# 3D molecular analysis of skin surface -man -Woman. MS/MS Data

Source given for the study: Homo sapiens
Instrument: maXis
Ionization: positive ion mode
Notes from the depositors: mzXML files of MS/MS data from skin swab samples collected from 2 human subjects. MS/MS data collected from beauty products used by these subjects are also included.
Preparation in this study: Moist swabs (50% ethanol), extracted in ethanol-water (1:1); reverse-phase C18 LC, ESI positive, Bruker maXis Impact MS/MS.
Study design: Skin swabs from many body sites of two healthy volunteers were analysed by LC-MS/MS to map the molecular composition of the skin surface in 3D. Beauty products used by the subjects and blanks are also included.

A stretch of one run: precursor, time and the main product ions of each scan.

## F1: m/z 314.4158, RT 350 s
123.1102/50  211.0262/56  245.9937/41  261.2484/18  267.0104/49  272.1324/29  275.1108/75  279.0253/40  295.2365/22  296.2940/100  297.2968/78  299.2602/62  307.0021/53

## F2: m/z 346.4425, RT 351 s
122.9160/47  131.0830/58  164.9695/24  239.1394/66  245.0178/48  249.0110/50  269.9606/48  281.2863/74  292.3037/34  298.0978/84  298.3074/56  300.0074/50  303.1065/35  304.0182/73  310.3102/58  317.9925/55  327.2012/63  328.2709/65  328.3219/100  329.3316/86  329.9059/97  339.1267/66

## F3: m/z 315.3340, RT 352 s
135.0026/53  181.0544/41  198.9944/34  225.1720/15  237.9165/49  264.0632/33  264.9174/36  267.1241/60  268.2601/61  296.2912/100  302.1478/59  313.2279/45  313.3377/40

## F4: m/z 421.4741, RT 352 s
126.0525/46  236.1185/46  241.8361/44  259.1077/33  289.1522/41  294.9049/66  296.2868/53  307.7833/40  308.9083/42  310.9608/37  318.2125/62  319.9611/31  328.9490/10  331.2082/35  332.9812/19  337.1036/36  337.1329/47  338.9656/33  339.1964/35  349.1398/41  355.9424/45  360.7217/32  363.3349/100  363.3793/45  376.2267/29  393.2090/19  404.9497/41  419.4914/23

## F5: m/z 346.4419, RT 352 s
114.9092/72  127.9967/58  170.9852/89  180.9473/52  245.2172/51  288.1280/75  289.1657/57  310.3079/55  311.3047/54  315.7153/100  327.2660/45  328.3187/82  328.3899/35

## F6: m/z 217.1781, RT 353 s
128.9460/100  144.0684/81  148.1059/85  202.1135/63  206.2128/79  211.0580/90  215.0948/92

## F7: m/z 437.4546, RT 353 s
119.1187/74  149.1392/94  173.0885/72  202.9658/100  227.1378/86  249.1805/72  266.0229/66  275.9826/46  313.0026/68  326.8738/80  327.9394/80  329.1800/88  331.8893/42  365.8030/58  376.9796/38  390.3303/82  394.9113/80  396.3874/22  396.6925/84  412.1521/76  421.2577/80  423.3061/54  434.8537/72

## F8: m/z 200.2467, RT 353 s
84.0231/63  116.9744/90  133.9873/87  141.9580/56  158.9587/69  159.1193/73  160.0263/85  162.0059/100  181.0919/79  181.1186/65  182.1510/69  182.8148/10  185.1059/67  188.0954/42  196.1671/90

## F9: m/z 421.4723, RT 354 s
128.9484/62  135.0799/77  149.0348/85  263.1299/67  296.2871/46  300.9353/71  318.2696/73  337.1331/62  342.2485/96  344.6895/79  353.9710/25  357.2163/62  374.1113/85  375.2088/96  377.1421/60  377.7142/87  380.1736/54  395.1844/48  397.7238/100  398.1921/37  398.9110/27  412.2252/83

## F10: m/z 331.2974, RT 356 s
135.0074/85  171.8581/91  206.1159/96  224.9037/74  225.1126/100  226.9822/91  289.1596/76  292.9303/74  304.9490/83  314.2891/83

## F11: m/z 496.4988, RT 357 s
102.1109/42  104.1101/68  125.0007/100  133.1023/43  154.9756/63  184.0726/50  248.0107/54  260.9206/38  265.3307/6  270.8737/77  279.1584/50  291.1961/32  307.1556/14  308.0350/31  333.0831/52  344.7228/24  347.9255/61  359.0387/31  361.1530/40  408.9879/37  414.2596/32  416.9813/37  429.1144/44  434.8043/64  439.9221/21  455.0776/54  458.1429/50  462.9635/31  471.1287/54  472.7711/15  478.3197/40  478.3595/32  479.3335/49  481.5850/19  494.2196/20  494.3080/51

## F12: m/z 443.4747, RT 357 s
128.9755/100  135.0119/77  173.9221/68  207.9853/80  232.0125/72  259.0119/48  280.1332/78  308.8736/52  323.1831/52  338.9586/60  341.2334/40  342.8783/47  361.9361/52  363.9222/22  371.1962/67  372.9308/42  376.1498/40  383.1432/63  383.7783/67  384.9172/42  384.9797/47  394.9749/42  396.1501/52  398.1763/67  401.3786/52  423.3105/43  423.3515/25  441.1959/62  441.3630/72  441.7142/33  441.7632/70

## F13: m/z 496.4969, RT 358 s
104.1089/57  184.0749/100  226.9400/33  249.0864/46  259.2840/29  297.1883/49  312.8513/51  335.2178/49  339.2771/31  351.1279/13  351.1727/54  353.1964/38  357.1372/38  365.1527/28  379.9911/27  384.9638/39  405.0299/47  405.1821/67  409.3176/51  425.2159/33  427.1381/47  431.2682/46  437.2510/41  452.1238/28  457.1764/41  458.9393/32  459.1397/37  477.5806/37  478.2722/43  490.7533/34

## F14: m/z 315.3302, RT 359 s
131.9273/44  188.9970/52  191.0072/57  209.2036/20  226.0836/24  273.1475/34  273.9570/57  277.2236/55  287.2169/53  293.1718/40  298.3112/55  303.0962/61  313.1153/36  313.1787/28  313.2104/100  313.3125/48

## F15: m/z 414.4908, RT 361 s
97.0661/42  146.0188/42  210.9856/59  280.7525/27  295.2596/100  295.9340/49  297.2635/54  304.9901/34  317.1555/42  325.1421/44  336.3112/6  345.0807/45  351.7729/35  355.1624/44  356.1449/38  357.0015/26  357.1501/41  368.8839/53  370.1843/30  370.6591/18  388.4260/40  391.1284/27  392.1876/45  393.7218/70  396.1495/43  397.3860/34  398.9939/39  412.3619/41

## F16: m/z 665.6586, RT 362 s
112.9575/32  142.9480/44  171.2166/36  188.1089/50  211.9808/34  215.0858/38  222.9709/38  229.1088/36  238.9300/30  243.1525/49  271.2301/29  272.2896/43  282.9000/41  309.9929/37  315.1284/43  325.1311/37  338.3244/30  355.1512/100  357.1494/39  362.7685/59  383.0879/37  454.2324/48  457.2821/33  527.2673/32  551.3335/31  567.3600/30  583.3615/36  598.1442/30  619.9045/48  635.2105/43  639.1278/37  640.7988/41  646.2953/34  662.5268/30  663.2995/36  663.3712/50

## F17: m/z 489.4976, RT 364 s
146.0740/37  151.0671/71  195.1205/46  204.9460/44  222.0154/54  269.9571/48  279.1512/71  287.9724/81  310.0560/58  329.0606/100  334.2273/67  341.0086/58  347.2609/63  355.1842/75  356.3138/38  357.1518/67  369.1323/40  372.9137/71  373.1992/58  394.9702/73  400.9874/62  401.0352/44  402.3311/44  406.1714/69  408.1399/63  419.3036/60  424.1862/67  426.1390/65  426.2868/52  430.2519/65  444.1420/48  447.1409/50  449.1246/62  469.3028/83  487.3076/85  487.3428/60

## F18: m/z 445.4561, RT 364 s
91.8953/59  95.0925/73  134.9978/55  143.0409/80  257.1767/41  290.0356/75  303.1617/61  320.0889/73  326.1401/79  326.9490/57  332.7086/54  336.8732/57  337.1180/84  338.1416/50  349.1878/50  358.1639/71  360.0038/55  381.3454/75  382.1228/48  383.9685/100  384.1148/59  387.1329/93  400.9395/71  419.8701/46  421.2573/55  425.2482/80  426.1513/66  442.9562/45  443.1446/66  443.2368/45

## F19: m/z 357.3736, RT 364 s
142.9457/35  163.0787/35  171.8160/23  185.0191/36  259.7612/22  267.2637/18  269.2482/7  289.1384/25  296.2934/19  299.1496/23  310.8413/15  314.1720/18  317.9780/16  322.2390/21  322.6713/27  333.2242/23  337.2239/18  338.3611/37  339.2877/19  349.2027/14  354.9181/12  355.1496/100  355.2630/19  355.7619/6

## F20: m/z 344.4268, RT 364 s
105.0325/46  106.0840/43  139.0407/31  163.0752/100  164.0781/39  216.8548/28  244.0283/9  249.0327/42  259.0819/38  264.2441/11  283.2650/47  284.7889/4  298.0804/18  300.9176/22  306.0507/33  320.7442/19  341.2512/30  342.3620/22

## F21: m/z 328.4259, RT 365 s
76.0462/3  87.1073/11  111.1190/13  191.1748/7  213.0568/7  257.1862/13  261.1355/1  267.2636/7  269.1013/9  275.1731/7  280.3016/2  285.2773/10  289.1470/16  290.1508/7  292.3024/23  310.1576/9  310.3093/100  310.3503/3  311.0728/4  311.1886/3  311.3108/45  312.6715/5  314.7471/4

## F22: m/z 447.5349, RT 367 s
146.9578/80  160.9893/89  196.0386/60  202.1217/47  226.9756/91  283.2683/87  312.9634/62  323.2325/15  328.2020/73  330.9507/56  347.4276/38  349.9465/55  350.3523/40  350.9894/22  351.1199/56  354.9217/75  359.1887/73  361.2845/29  363.1854/35  366.2136/55  385.1076/36  386.1156/56  392.1597/73  400.2027/51  407.3469/75  413.2267/67  414.8339/56  426.1265/62  434.0527/25  436.2399/100  445.4090/78  446.0307/55

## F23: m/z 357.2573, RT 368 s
99.0659/56  155.0646/70  172.9812/11  192.9533/70  236.0328/51  253.9866/25  264.9789/74  286.7920/9  286.9471/70  294.3140/82  295.0551/53  299.1601/49  301.0351/53  312.2672/37  315.1780/84  337.2825/67  338.3400/49  339.2512/65  339.3428/100  355.2676/65

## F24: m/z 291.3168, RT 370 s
120.1174/5  144.0994/43  159.8705/34  160.1321/100  196.9759/43  220.9258/39  224.9391/11  226.9520/33  228.8711/36  233.0376/39  273.0158/32  273.2155/45  273.9930/33  274.2203/36  279.2278/28  288.2866/28  289.1594/39  289.2096/31  289.7376/27

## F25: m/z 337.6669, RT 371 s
142.9576/59  194.8510/59  199.0138/100  236.0937/52  242.9168/74  255.9338/26  264.9851/72  268.9674/80  270.9845/61  277.9027/57  281.1292/75  294.0680/67  295.0241/52  295.9578/36  299.1289/52  316.8118/67  319.7686/33  323.0465/59  326.0645/64  326.1867/61  326.8158/20  335.2124/79  335.3011/64

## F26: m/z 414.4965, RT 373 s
132.1031/84  133.1135/47  137.1050/44  142.9862/59  183.0650/44  235.8616/52  241.1650/60  270.1697/54  270.9256/40  278.8887/51  281.1961/57  281.2509/31  283.2617/40  289.9984/57  309.2778/100  310.2909/49  319.1713/40  326.9851/36  335.2539/45  341.8543/45  356.9075/32  361.9771/55  370.4408/36  370.8890/57  371.1649/41  373.1608/64  375.1428/49  376.7128/37  377.3464/47  378.0385/34  382.2746/60  401.0831/42  411.3568/42  411.9661/30  412.1987/56  412.4144/46

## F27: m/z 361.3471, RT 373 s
105.0325/63  158.9636/58  164.0788/53  211.1676/63  232.9616/51  256.0199/100  323.0539/75  332.9955/54  359.1399/64

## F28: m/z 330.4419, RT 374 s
122.8675/22  135.0003/34  212.2418/30  230.0859/32  256.2080/21  258.8868/35  259.0085/5  259.9411/26  277.3163/15  292.9300/31  295.3116/20  295.8966/27  312.3237/100  312.7000/14  313.3195/37  314.3522/68  322.8896/28  328.1845/25

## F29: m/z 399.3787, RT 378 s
129.0928/40  129.9850/36  155.0001/33  158.8457/38  199.0701/13  201.1415/38  216.1083/48  222.9680/34  226.9008/30  273.1604/46  283.1746/28  283.2610/100  296.2935/44  297.3012/37  298.1560/42  299.1733/30  308.9255/28  312.8264/37  316.9323/27  319.2886/12  332.9446/28  336.3258/12  343.1835/26  357.8478/35  358.7253/17  359.0796/8  380.3204/30  397.1401/34  397.1996/25  397.2749/17  397.3027/29

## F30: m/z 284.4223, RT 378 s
80.8940/60  82.9287/61  93.0145/44  95.0848/71  149.0200/76  157.0504/100  161.9197/13  180.2173/76  183.9517/66  186.0571/69  198.9101/81  200.9581/87  215.9270/34  223.1225/73  235.8279/71  244.9990/81  247.2401/61  248.2171/53  261.9013/42  262.9778/89  264.2441/53

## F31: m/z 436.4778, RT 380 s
132.0985/19  144.0590/75  222.0983/100  225.1449/41  247.9131/50  250.1360/70  269.1764/66  337.3225/67  354.1763/56  364.1037/70  373.1992/58  393.3152/47  397.1678/77  398.8309/86  402.8022/50  415.1989/31  434.2477/47  434.3016/48

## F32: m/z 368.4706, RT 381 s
91.0524/92  95.0867/100  97.0994/67  107.0876/82  139.1041/33  158.9712/69  167.1847/71  187.9476/71  207.1852/71  232.9161/92  257.1449/41  264.9902/65  281.9840/80  283.2617/57  285.0359/29  285.2475/80  286.0647/69  287.3077/73  327.1990/73  345.2101/67  350.3488/47  351.2842/88  351.3886/84  366.1457/82

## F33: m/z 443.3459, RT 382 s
149.1416/34  186.0762/80  222.9830/55  227.1977/73  240.9859/46  250.9361/95  254.9674/70  271.9813/23  277.2102/50  299.0776/66  299.2669/75  305.9048/62  308.2617/57  321.1401/23  353.0579/55  363.1631/27  379.0335/100  383.1584/66  383.3142/38  409.3094/46  424.1825/64  429.0934/61  441.2608/52

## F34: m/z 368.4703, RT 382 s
113.1374/23  151.1210/46  160.0266/41  187.8145/25  216.0939/33  266.2630/32  282.8635/27  283.2619/37  294.9288/33  297.8024/10  302.9160/10  317.3294/29  317.8257/26  318.2551/19  327.2026/100  345.2095/54  345.2878/18  346.2040/35  348.2110/23  351.2434/29  364.6509/19  366.1379/49

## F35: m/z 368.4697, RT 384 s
81.0355/65  91.0601/35  111.0499/43  114.8474/26  153.8506/28  155.1018/33  170.1875/39  228.9886/19  244.1964/38  261.0907/37  279.7934/33  283.1112/39  293.9183/5  300.2521/29  303.1585/21  309.1848/28  316.9751/15  326.8342/17  327.2005/58  328.3178/21  328.7650/19  329.1547/16  331.1466/39  345.2084/100  346.2091/47  347.1649/27  349.2216/20  366.7054/46

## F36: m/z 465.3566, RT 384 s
91.0563/20  100.8542/18  101.9420/13  176.9710/22  178.9776/11  232.0941/11  260.9911/15  299.0845/12  309.1951/12  366.1456/15  367.9829/12  371.1743/17  376.2730/14  382.2049/15  383.0338/13  383.1623/12  385.2926/100  386.2969/28  397.1602/12  398.2871/15  401.1750/13  407.2551/11  419.1744/19  422.6636/16  423.1505/12  424.1825/23  425.2363/17  441.1593/20  441.2456/28  442.1867/13  442.2450/16  443.2581/14  460.1505/14  463.3008/14  463.3069/11  463.7955/18

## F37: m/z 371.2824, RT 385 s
111.1086/32  120.9847/28  171.0034/22  199.0281/19  201.1614/23  203.0224/30  218.7606/33  268.2569/28  278.9886/35  281.3230/19  283.2592/100  284.2707/32  327.0644/30  329.1908/19  346.2016/24  351.1533/36  356.3471/53  356.3817/12  369.1211/27  369.1708/16  369.3543/25

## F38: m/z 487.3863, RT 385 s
142.9435/39  146.0934/45  161.8489/30  174.0164/52  188.1172/53  188.2128/41  222.9741/48  240.9878/30  290.0121/29  301.1905/25  350.1107/51  361.0089/25  363.2503/33  365.1496/49  383.1543/32  383.2791/29  384.1599/34  385.1589/29  385.2136/50  387.1293/53  387.8696/38  401.1656/34  410.3240/33  416.0510/44  419.1872/100  420.2211/29  424.1825/27  425.1911/40  442.1822/28  442.2136/46  443.1953/35  445.1703/39  448.1094/26  457.6912/41  468.7948/49  484.4749/34

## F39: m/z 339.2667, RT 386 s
142.9482/49  220.0573/62  234.9307/34  264.2378/31  281.0261/22  282.8669/6  283.1815/40  283.2552/49  297.2979/31  301.1437/100  311.1924/69  337.0963/20  337.1949/35

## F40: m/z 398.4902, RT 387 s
164.9285/48  181.0864/30  248.2453/30  283.2650/40  306.9634/32  309.2763/100  310.2894/87  310.7010/24  327.1182/48  339.1558/29  344.8404/13  355.2330/51  356.1411/40  356.3627/48  357.1443/33  370.8506/35  371.1266/12
